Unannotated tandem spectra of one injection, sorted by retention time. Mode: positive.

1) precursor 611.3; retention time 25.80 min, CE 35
195.1 Th / 10
196.2 Th / 8
197.2 Th / 6
236.2 Th / 7
237.3 Th / 8
366.3 Th / 11
367.2 Th / 9
369.2 Th / 7
370.2 Th / 6
397.2 Th / 29
398.2 Th / 65
399.3 Th / 96
437.1 Th / 11
438.2 Th / 15
448.2 Th / 17
449.3 Th / 77
450.2 Th / 100
579.2 Th / 39

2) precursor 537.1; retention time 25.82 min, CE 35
347.1 Th / 28
361.1 Th / 100

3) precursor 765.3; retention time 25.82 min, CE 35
401.2 Th / 5
532.2 Th / 2
550.2 Th / 22
564.3 Th / 3
576.1 Th / 46
594.1 Th / 7
608.1 Th / 62
647.3 Th / 2
673.2 Th / 5
679.2 Th / 2
689.1 Th / 9
697.1 Th / 8
705.2 Th / 11
715.1 Th / 17
729.2 Th / 11
733.2 Th / 100
747.1 Th / 12

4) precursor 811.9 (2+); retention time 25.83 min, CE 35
666.7 Th / 20
667.5 Th / 5
680.1 Th / 23
680.9 Th / 53
723.3 Th / 15
728.3 Th / 8
736.8 Th / 46
737.5 Th / 100
788.9 Th / 30
793.9 Th / 7
794.7 Th / 7
1066.5 Th / 8
1067.5 Th / 7
1164.6 Th / 8
1165.5 Th / 10
1166.5 Th / 14
1222.5 Th / 6
1223.5 Th / 12

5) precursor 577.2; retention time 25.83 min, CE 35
296.2 Th / 2
329.1 Th / 100

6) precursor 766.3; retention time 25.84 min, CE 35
550.2 Th / 18
551.3 Th / 17
576.1 Th / 28
577.2 Th / 40
608.0 Th / 42
609.1 Th / 59
674.3 Th / 8
690.3 Th / 6
698.2 Th / 9
705.2 Th / 7
706.2 Th / 9
715.2 Th / 10
716.2 Th / 17
729.1 Th / 7
730.2 Th / 15
733.3 Th / 59
734.2 Th / 100
748.0 Th / 14

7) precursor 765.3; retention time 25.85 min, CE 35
401.1 Th / 4
532.1 Th / 3
550.2 Th / 22
564.2 Th / 2
576.2 Th / 39
593.6 Th / 2
594.2 Th / 5
608.2 Th / 59
673.1 Th / 6
689.2 Th / 8
697.3 Th / 7
705.1 Th / 10
715.2 Th / 19
729.2 Th / 12
733.1 Th / 100
747.1 Th / 9

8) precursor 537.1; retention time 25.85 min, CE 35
347.1 Th / 25
361.1 Th / 100

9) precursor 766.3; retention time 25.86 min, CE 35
550.2 Th / 17
551.3 Th / 22
576.1 Th / 24
577.2 Th / 36
595.0 Th / 6
608.1 Th / 40
609.1 Th / 59
674.3 Th / 6
698.3 Th / 10
706.2 Th / 12
715.1 Th / 6
716.1 Th / 21
729.2 Th / 6
730.1 Th / 13
733.2 Th / 53
734.2 Th / 100
747.1 Th / 5
748.2 Th / 13

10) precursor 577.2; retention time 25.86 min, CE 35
296.1 Th / 2
329.1 Th / 100

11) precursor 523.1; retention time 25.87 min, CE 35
347.1 Th / 100

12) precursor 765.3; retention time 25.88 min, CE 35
401.1 Th / 4
532.2 Th / 3
550.2 Th / 23
564.1 Th / 3
576.2 Th / 40
594.0 Th / 7
608.1 Th / 61
673.2 Th / 5
679.3 Th / 2
689.1 Th / 8
697.2 Th / 9
705.2 Th / 10
715.2 Th / 18
729.1 Th / 11
733.2 Th / 100
747.2 Th / 13

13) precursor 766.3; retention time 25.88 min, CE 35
550.2 Th / 7
551.2 Th / 17
576.1 Th / 18
577.2 Th / 35
595.0 Th / 5
608.2 Th / 37
609.1 Th / 44
674.2 Th / 6
690.2 Th / 6
698.3 Th / 8
706.2 Th / 11
715.1 Th / 5
716.1 Th / 17
729.1 Th / 4
730.3 Th / 14
733.2 Th / 34
734.2 Th / 100
748.1 Th / 12

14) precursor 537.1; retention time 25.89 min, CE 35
347.1 Th / 16
361.1 Th / 100

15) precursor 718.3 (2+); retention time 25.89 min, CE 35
313.2 Th / 11
388.2 Th / 9
467.0 Th / 21
498.1 Th / 22
513.2 Th / 16
542.3 Th / 9
564.2 Th / 81
571.1 Th / 18
579.2 Th / 24
586.2 Th / 34
629.1 Th / 14
630.1 Th / 12
652.1 Th / 100
801.2 Th / 12
849.3 Th / 35
995.3 Th / 21
1127.3 Th / 23
1303.3 Th / 48

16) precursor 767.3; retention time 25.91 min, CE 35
550.3 Th / 5
551.2 Th / 8
552.3 Th / 14
576.0 Th / 5
577.2 Th / 13
578.2 Th / 24
608.0 Th / 6
609.1 Th / 20
610.1 Th / 42
675.0 Th / 5
691.3 Th / 6
699.2 Th / 7
707.3 Th / 7
717.2 Th / 19
731.1 Th / 15
734.3 Th / 14
735.2 Th / 100
749.1 Th / 8

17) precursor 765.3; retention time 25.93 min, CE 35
315.2 Th / 2
401.2 Th / 5
532.3 Th / 3
550.2 Th / 24
576.1 Th / 43
594.0 Th / 7
608.1 Th / 66
673.2 Th / 5
679.2 Th / 2
689.3 Th / 8
697.2 Th / 8
705.2 Th / 9
715.2 Th / 18
729.2 Th / 15
733.1 Th / 100
747.1 Th / 9

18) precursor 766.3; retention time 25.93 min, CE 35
550.1 Th / 23
551.2 Th / 13
576.2 Th / 41
577.2 Th / 24
594.0 Th / 7
608.1 Th / 73
609.1 Th / 38
689.2 Th / 7
697.1 Th / 8
705.2 Th / 12
715.2 Th / 17
716.2 Th / 13
729.1 Th / 13
730.2 Th / 10
733.2 Th / 100
734.2 Th / 71
747.1 Th / 13
748.2 Th / 8

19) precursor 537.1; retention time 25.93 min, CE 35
347.1 Th / 5
361.1 Th / 100

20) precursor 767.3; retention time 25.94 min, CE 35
550.2 Th / 5
551.2 Th / 9
552.2 Th / 12
576.2 Th / 8
577.1 Th / 16
578.2 Th / 25
608.0 Th / 8
609.2 Th / 27
610.1 Th / 44
691.3 Th / 7
699.1 Th / 7
707.3 Th / 11
716.4 Th / 7
717.2 Th / 16
731.1 Th / 17
734.3 Th / 23
735.2 Th / 100
749.2 Th / 11

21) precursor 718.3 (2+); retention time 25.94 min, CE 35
313.2 Th / 11
467.0 Th / 12
498.3 Th / 22
513.2 Th / 25
542.2 Th / 18
564.2 Th / 100
571.3 Th / 11
579.1 Th / 20
586.3 Th / 27
652.2 Th / 74
695.3 Th / 16
704.0 Th / 18
849.2 Th / 35
933.3 Th / 11
995.3 Th / 38
1127.2 Th / 25
1302.8 Th / 11
1303.4 Th / 48

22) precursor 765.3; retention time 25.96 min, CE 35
401.1 Th / 5
445.1 Th / 2
532.1 Th / 3
550.2 Th / 22
576.2 Th / 47
594.0 Th / 8
608.1 Th / 61
671.1 Th / 3
673.2 Th / 8
679.2 Th / 2
689.2 Th / 8
697.2 Th / 8
705.3 Th / 10
715.2 Th / 18
729.1 Th / 13
733.2 Th / 100
747.1 Th / 10

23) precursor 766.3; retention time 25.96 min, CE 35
550.3 Th / 15
551.2 Th / 16
576.1 Th / 23
577.1 Th / 36
595.1 Th / 5
608.2 Th / 42
609.1 Th / 52
690.2 Th / 8
698.3 Th / 6
705.2 Th / 6
706.3 Th / 9
715.2 Th / 8
716.3 Th / 17
729.2 Th / 6
730.2 Th / 12
733.1 Th / 46
734.1 Th / 100
748.2 Th / 9

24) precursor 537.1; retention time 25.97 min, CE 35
347.2 Th / 2
361.1 Th / 100

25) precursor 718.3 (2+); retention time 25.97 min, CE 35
313.1 Th / 11
467.1 Th / 15
513.2 Th / 32
541.1 Th / 12
542.2 Th / 20
564.2 Th / 87
570.2 Th / 19
571.2 Th / 21
579.2 Th / 39
586.2 Th / 28
630.2 Th / 22
652.1 Th / 100
688.9 Th / 11
801.2 Th / 21
849.3 Th / 28
995.2 Th / 23
1127.7 Th / 13
1303.4 Th / 62

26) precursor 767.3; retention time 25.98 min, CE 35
550.2 Th / 5
551.2 Th / 6
552.2 Th / 14
576.1 Th / 7
577.1 Th / 11
578.3 Th / 34
608.3 Th / 7
609.2 Th / 18
610.1 Th / 46
675.0 Th / 7
691.2 Th / 7
699.3 Th / 10
707.2 Th / 13
717.2 Th / 16
731.1 Th / 13
734.6 Th / 20
735.2 Th / 100
749.2 Th / 14

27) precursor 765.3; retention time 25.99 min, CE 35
401.2 Th / 4
532.2 Th / 2
550.1 Th / 24
576.1 Th / 41
593.9 Th / 8
608.1 Th / 72
673.2 Th / 9
679.1 Th / 3
689.2 Th / 9
697.0 Th / 7
705.1 Th / 8
715.2 Th / 16
729.2 Th / 11
733.1 Th / 100
747.2 Th / 11

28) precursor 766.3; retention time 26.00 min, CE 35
550.2 Th / 12
551.2 Th / 19
576.2 Th / 15
577.1 Th / 45
595.0 Th / 5
608.2 Th / 34
609.1 Th / 55
674.2 Th / 6
690.3 Th / 7
698.2 Th / 9
706.3 Th / 9
716.2 Th / 15
729.3 Th / 5
730.2 Th / 12
733.3 Th / 32
734.2 Th / 100
747.1 Th / 5
748.1 Th / 12

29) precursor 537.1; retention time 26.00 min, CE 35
361.1 Th / 100

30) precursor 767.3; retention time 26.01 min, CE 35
550.1 Th / 5
551.1 Th / 6
552.3 Th / 14
576.2 Th / 4
577.4 Th / 20
578.3 Th / 33
596.1 Th / 7
608.1 Th / 6
609.1 Th / 15
610.1 Th / 38
686.3 Th / 4
691.2 Th / 5
699.2 Th / 7
707.2 Th / 13
717.2 Th / 14
731.0 Th / 16
735.2 Th / 100
749.1 Th / 17

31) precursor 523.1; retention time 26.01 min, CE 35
347.1 Th / 100

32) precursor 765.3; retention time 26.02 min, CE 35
337.1 Th / 2
401.2 Th / 5
445.2 Th / 2
550.2 Th / 20
564.3 Th / 2
576.1 Th / 41
594.0 Th / 8
608.1 Th / 57
673.3 Th / 7
689.4 Th / 5
697.2 Th / 6
705.0 Th / 8
715.1 Th / 16
729.1 Th / 14
733.2 Th / 100
747.1 Th / 10

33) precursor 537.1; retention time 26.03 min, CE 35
361.1 Th / 100

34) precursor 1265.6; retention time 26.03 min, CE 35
427.2 Th / 82
557.0 Th / 50
860.5 Th / 42
1187.7 Th / 84
1216.3 Th / 100
1225.4 Th / 35

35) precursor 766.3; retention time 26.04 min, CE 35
401.3 Th / 3
550.5 Th / 3
551.3 Th / 17
576.2 Th / 9
577.2 Th / 34
594.6 Th / 4
595.2 Th / 5
608.4 Th / 24
609.1 Th / 48
674.2 Th / 6
689.4 Th / 3
690.2 Th / 5
698.2 Th / 9
706.2 Th / 9
716.2 Th / 18
730.1 Th / 15
734.2 Th / 100
748.0 Th / 16

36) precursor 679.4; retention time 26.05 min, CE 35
411.2 Th / 25
412.2 Th / 16
413.3 Th / 22
430.2 Th / 10
431.5 Th / 26
490.2 Th / 15
510.3 Th / 9
512.3 Th / 7
522.4 Th / 18
543.6 Th / 9
570.6 Th / 10
605.2 Th / 8
629.0 Th / 7
643.1 Th / 12
647.2 Th / 100
654.6 Th / 21
655.5 Th / 19
661.1 Th / 20

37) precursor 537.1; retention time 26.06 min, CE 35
361.1 Th / 100

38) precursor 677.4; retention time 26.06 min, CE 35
259.1 Th / 2
267.3 Th / 3
285.3 Th / 17
383.2 Th / 4
393.2 Th / 11
411.3 Th / 100
429.4 Th / 64
615.4 Th / 5
627.4 Th / 3
633.2 Th / 2
641.6 Th / 2
645.2 Th / 7
659.1 Th / 22

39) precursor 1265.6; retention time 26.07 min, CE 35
424.0 Th / 10
1017.5 Th / 7
1103.4 Th / 20
1146.5 Th / 52
1182.0 Th / 33
1182.8 Th / 7
1183.9 Th / 29
1187.2 Th / 15
1213.3 Th / 100
1227.5 Th / 49
1228.3 Th / 11
1244.2 Th / 6

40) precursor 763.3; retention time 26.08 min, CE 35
229.1 Th / 11
339.4 Th / 8
347.0 Th / 7
578.3 Th / 15
587.0 Th / 9
601.0 Th / 7
661.2 Th / 11
665.9 Th / 12
668.2 Th / 12
676.1 Th / 10
713.3 Th / 28
717.6 Th / 7
722.7 Th / 14
727.0 Th / 12
731.2 Th / 19
737.8 Th / 15
745.1 Th / 100
750.5 Th / 6

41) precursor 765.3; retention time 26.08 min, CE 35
401.1 Th / 3
445.1 Th / 2
532.2 Th / 3
550.3 Th / 16
564.3 Th / 2
576.3 Th / 36
593.8 Th / 6
608.1 Th / 54
673.3 Th / 6
689.2 Th / 8
697.1 Th / 6
705.0 Th / 12
715.2 Th / 14
728.5 Th / 3
729.2 Th / 9
733.2 Th / 100
747.1 Th / 13
753.8 Th / 3

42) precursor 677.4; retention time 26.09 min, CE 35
261.1 Th / 2
269.1 Th / 2
285.2 Th / 13
375.3 Th / 4
383.4 Th / 2
393.3 Th / 16
411.3 Th / 100
429.4 Th / 74
615.1 Th / 6
640.9 Th / 2
645.0 Th / 3
652.4 Th / 2
653.7 Th / 3
659.2 Th / 12
659.9 Th / 4

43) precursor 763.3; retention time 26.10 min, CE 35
411.2 Th / 3
475.4 Th / 4
482.1 Th / 3
553.5 Th / 4
570.8 Th / 7
587.1 Th / 4
606.4 Th / 5
615.1 Th / 6
616.3 Th / 11
669.7 Th / 5
688.2 Th / 4
703.2 Th / 5
713.3 Th / 15
727.3 Th / 6
731.1 Th / 17
737.1 Th / 6
740.6 Th / 3
745.2 Th / 100

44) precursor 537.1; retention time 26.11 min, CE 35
361.1 Th / 100

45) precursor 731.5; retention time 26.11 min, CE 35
229.2 Th / 39
558.1 Th / 14
612.2 Th / 13
626.4 Th / 12
634.8 Th / 14
649.7 Th / 12
658.6 Th / 23
661.8 Th / 21
666.3 Th / 36
668.7 Th / 12
682.5 Th / 16
687.5 Th / 16
689.0 Th / 46
690.4 Th / 21
693.4 Th / 100
709.7 Th / 59
717.4 Th / 15
719.8 Th / 15

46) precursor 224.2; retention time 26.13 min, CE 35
128.0 Th / 2
133.8 Th / 2
150.3 Th / 3
153.2 Th / 3
164.9 Th / 8
165.5 Th / 3
168.2 Th / 4
177.6 Th / 3
178.2 Th / 100
180.1 Th / 3
182.4 Th / 4
183.1 Th / 34
196.2 Th / 10
200.6 Th / 3
206.2 Th / 12
207.2 Th / 31
208.1 Th / 37
209.3 Th / 4

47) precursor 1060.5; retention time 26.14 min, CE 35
395.4 Th / 2
405.3 Th / 2
423.2 Th / 7
469.3 Th / 3
554.4 Th / 4
572.1 Th / 3
590.3 Th / 5
716.3 Th / 3
734.4 Th / 12
736.3 Th / 2
752.3 Th / 83
766.3 Th / 9
884.4 Th / 4
910.3 Th / 4
928.3 Th / 100
1042.2 Th / 3

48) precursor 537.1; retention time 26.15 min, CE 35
361.1 Th / 100

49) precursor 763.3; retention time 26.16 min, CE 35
267.2 Th / 7
358.5 Th / 6
524.5 Th / 13
539.6 Th / 9
576.8 Th / 18
583.5 Th / 9
601.4 Th / 12
610.5 Th / 24
663.6 Th / 11
709.3 Th / 5
713.2 Th / 24
714.4 Th / 29
730.9 Th / 18
731.6 Th / 5
740.3 Th / 8
744.5 Th / 77
745.2 Th / 100
747.9 Th / 31

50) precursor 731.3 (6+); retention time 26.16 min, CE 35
688.7 Th / 7
693.2 Th / 17
709.6 Th / 18
793.5 Th / 27
795.5 Th / 16
799.2 Th / 45
806.1 Th / 7
817.9 Th / 7
822.5 Th / 11
826.3 Th / 73
828.2 Th / 22
831.9 Th / 100
838.7 Th / 6
904.6 Th / 7
950.3 Th / 10
983.9 Th / 6
990.9 Th / 6
998.7 Th / 14

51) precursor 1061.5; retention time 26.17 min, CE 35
423.2 Th / 3
424.2 Th / 4
554.9 Th / 4
555.6 Th / 4
572.4 Th / 4
573.4 Th / 7
591.3 Th / 10
717.2 Th / 5
735.5 Th / 19
737.4 Th / 3
752.3 Th / 29
753.3 Th / 72
766.2 Th / 4
767.2 Th / 12
928.5 Th / 22
929.3 Th / 100
1031.7 Th / 4
1043.2 Th / 5

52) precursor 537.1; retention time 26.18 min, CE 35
361.1 Th / 100

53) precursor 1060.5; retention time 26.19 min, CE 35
423.2 Th / 9
451.3 Th / 5
554.4 Th / 4
572.3 Th / 6
590.3 Th / 12
615.1 Th / 5
645.9 Th / 3
716.4 Th / 5
734.3 Th / 17
752.3 Th / 93
766.3 Th / 9
884.4 Th / 8
898.3 Th / 4
910.3 Th / 4
925.3 Th / 4
928.4 Th / 100
944.0 Th / 4
1042.4 Th / 4

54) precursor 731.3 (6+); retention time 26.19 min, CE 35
229.3 Th / 7
666.3 Th / 7
688.8 Th / 8
693.5 Th / 22
709.5 Th / 9
793.7 Th / 27
795.7 Th / 8
799.3 Th / 58
819.2 Th / 7
822.8 Th / 12
826.3 Th / 49
828.3 Th / 16
831.9 Th / 100
838.3 Th / 7
950.2 Th / 8
990.9 Th / 8
999.0 Th / 10
1005.3 Th / 8

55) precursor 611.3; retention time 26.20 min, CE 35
195.1 Th / 16
196.2 Th / 9
361.2 Th / 12
362.1 Th / 15
363.2 Th / 25
366.2 Th / 10
369.2 Th / 10
370.2 Th / 10
397.2 Th / 47
398.3 Th / 72
399.2 Th / 92
437.2 Th / 11
438.1 Th / 11
448.2 Th / 20
449.2 Th / 80
450.2 Th / 100
578.5 Th / 8
579.3 Th / 47

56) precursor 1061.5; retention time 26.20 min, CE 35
390.6 Th / 3
412.0 Th / 2
443.3 Th / 4
555.2 Th / 6
590.0 Th / 3
591.3 Th / 7
734.0 Th / 5
735.3 Th / 7
737.1 Th / 3
752.4 Th / 19
753.4 Th / 48
766.5 Th / 5
767.4 Th / 6
821.1 Th / 5
911.3 Th / 4
927.8 Th / 3
928.7 Th / 18
929.5 Th / 100

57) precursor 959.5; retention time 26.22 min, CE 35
354.0 Th / 11
391.3 Th / 6
450.3 Th / 3
515.3 Th / 15
526.3 Th / 8
584.1 Th / 6
598.8 Th / 8
616.9 Th / 12
797.4 Th / 100
861.0 Th / 25
868.7 Th / 9
912.0 Th / 32
925.6 Th / 23
927.4 Th / 10
941.1 Th / 18

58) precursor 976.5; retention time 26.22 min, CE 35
341.2 Th / 34
378.8 Th / 67
541.6 Th / 29
596.0 Th / 22
641.4 Th / 38
651.1 Th / 47
652.5 Th / 46
719.5 Th / 43
762.4 Th / 17
773.9 Th / 100
788.3 Th / 70
797.2 Th / 36
814.5 Th / 86
901.4 Th / 29
932.9 Th / 14
958.4 Th / 74

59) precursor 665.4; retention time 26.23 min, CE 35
345.1 Th / 25
407.4 Th / 43
435.2 Th / 26
440.9 Th / 18
452.7 Th / 23
471.1 Th / 100
489.1 Th / 16
489.8 Th / 15
553.8 Th / 43
562.9 Th / 19
584.2 Th / 20
608.1 Th / 16
628.4 Th / 37
629.1 Th / 27
634.2 Th / 42
647.1 Th / 30
648.1 Th / 44
653.1 Th / 58

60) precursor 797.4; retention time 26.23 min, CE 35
501.6 Th / 33
637.4 Th / 43
704.4 Th / 32
709.0 Th / 28
717.1 Th / 49
741.5 Th / 47
753.4 Th / 28
755.8 Th / 45
757.3 Th / 66
759.8 Th / 29
764.1 Th / 100
765.8 Th / 36
768.6 Th / 38
774.5 Th / 42
775.9 Th / 79
778.5 Th / 35
780.1 Th / 30
785.9 Th / 40

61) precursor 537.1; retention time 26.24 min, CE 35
361.1 Th / 100

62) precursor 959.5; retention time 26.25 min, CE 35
333.0 Th / 4
365.0 Th / 3
373.2 Th / 10
452.9 Th / 4
515.3 Th / 7
635.3 Th / 12
675.0 Th / 4
779.3 Th / 9
783.6 Th / 11
796.8 Th / 6
797.4 Th / 100
866.7 Th / 21
941.4 Th / 6

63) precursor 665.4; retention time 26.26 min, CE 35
199.2 Th / 5
341.5 Th / 6
345.1 Th / 7
389.6 Th / 6
407.2 Th / 13
435.3 Th / 29
453.3 Th / 31
471.2 Th / 100
488.4 Th / 9
493.3 Th / 5
508.5 Th / 7
553.7 Th / 5
565.3 Th / 5
612.8 Th / 4
629.1 Th / 51
633.4 Th / 9
646.9 Th / 21
647.9 Th / 14

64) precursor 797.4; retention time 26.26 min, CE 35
271.7 Th / 20
423.7 Th / 12
435.5 Th / 12
471.4 Th / 14
554.3 Th / 18
635.2 Th / 16
664.7 Th / 39
712.4 Th / 22
733.5 Th / 31
753.9 Th / 39
754.9 Th / 25
758.7 Th / 22
763.5 Th / 100
764.8 Th / 43
778.1 Th / 97
779.2 Th / 41
782.4 Th / 17
784.7 Th / 21

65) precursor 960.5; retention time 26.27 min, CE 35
308.2 Th / 14
328.1 Th / 23
360.0 Th / 16
516.5 Th / 31
550.3 Th / 17
585.1 Th / 37
636.1 Th / 12
645.0 Th / 10
695.3 Th / 29
734.9 Th / 57
776.7 Th / 64
798.3 Th / 100
803.7 Th / 15
829.7 Th / 62
926.2 Th / 24
940.4 Th / 48
942.3 Th / 45
944.4 Th / 17

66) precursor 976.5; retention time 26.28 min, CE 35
310.3 Th / 27
423.9 Th / 20
480.9 Th / 71
498.5 Th / 61
500.0 Th / 54
535.2 Th / 14
542.2 Th / 100
592.5 Th / 48
652.4 Th / 40
665.1 Th / 68
685.2 Th / 17
835.5 Th / 74

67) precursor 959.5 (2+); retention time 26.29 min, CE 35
293.1 Th / 4
352.9 Th / 6
395.4 Th / 6
403.2 Th / 25
420.7 Th / 9
515.3 Th / 10
536.4 Th / 25
557.2 Th / 7
635.3 Th / 21
779.5 Th / 25
797.3 Th / 100
839.1 Th / 15
861.9 Th / 4
940.9 Th / 21
1458.2 Th / 32

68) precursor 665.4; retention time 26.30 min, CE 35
201.2 Th / 5
345.0 Th / 5
397.5 Th / 4
407.1 Th / 11
435.0 Th / 14
453.2 Th / 56
471.2 Th / 100
493.6 Th / 4
498.0 Th / 4
512.9 Th / 5
554.9 Th / 9
575.1 Th / 6
611.4 Th / 6
616.6 Th / 10
629.1 Th / 53
642.8 Th / 7
646.9 Th / 33
649.7 Th / 5

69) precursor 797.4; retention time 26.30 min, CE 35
471.3 Th / 27
609.6 Th / 12
621.9 Th / 16
637.1 Th / 44
665.0 Th / 41
700.6 Th / 25
712.0 Th / 23
721.9 Th / 26
743.0 Th / 17
757.5 Th / 40
764.2 Th / 23
764.9 Th / 60
772.0 Th / 31
774.0 Th / 13
779.4 Th / 39
780.3 Th / 36
781.2 Th / 100
784.5 Th / 43

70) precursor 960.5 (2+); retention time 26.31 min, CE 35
536.4 Th / 21
581.5 Th / 20
607.8 Th / 56
617.2 Th / 26
676.3 Th / 11
783.4 Th / 21
784.5 Th / 16
798.4 Th / 75
867.0 Th / 63
942.6 Th / 31
1051.5 Th / 62
1059.1 Th / 11
1128.0 Th / 100
1152.5 Th / 73
1206.3 Th / 26
1242.3 Th / 51
1312.0 Th / 43
1416.0 Th / 92

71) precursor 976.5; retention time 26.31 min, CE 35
873.5 Th / 100

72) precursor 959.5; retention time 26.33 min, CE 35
423.0 Th / 15
423.7 Th / 28
719.4 Th / 40
797.4 Th / 45
839.5 Th / 6
846.4 Th / 25
857.4 Th / 26
860.6 Th / 7
922.2 Th / 100
923.2 Th / 12
927.4 Th / 15
941.7 Th / 11

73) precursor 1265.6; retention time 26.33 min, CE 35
795.1 Th / 48
965.1 Th / 100
1163.7 Th / 66

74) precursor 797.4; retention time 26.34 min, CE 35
303.0 Th / 23
470.9 Th / 39
603.4 Th / 20
614.8 Th / 23
660.7 Th / 43
674.4 Th / 18
693.4 Th / 30
697.2 Th / 27
704.1 Th / 22
705.8 Th / 19
745.3 Th / 38
755.7 Th / 89
763.4 Th / 33
777.6 Th / 44
779.1 Th / 85
779.8 Th / 61
785.3 Th / 100
786.1 Th / 42

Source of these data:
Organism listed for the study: Spinacia oleracea
Mass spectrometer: LTQ-FT (Thermo Fisher Scientific)
Sample: tissue: leaf; cultivar: Kurohaminstarland; organism: Spinacia oleracea
Project: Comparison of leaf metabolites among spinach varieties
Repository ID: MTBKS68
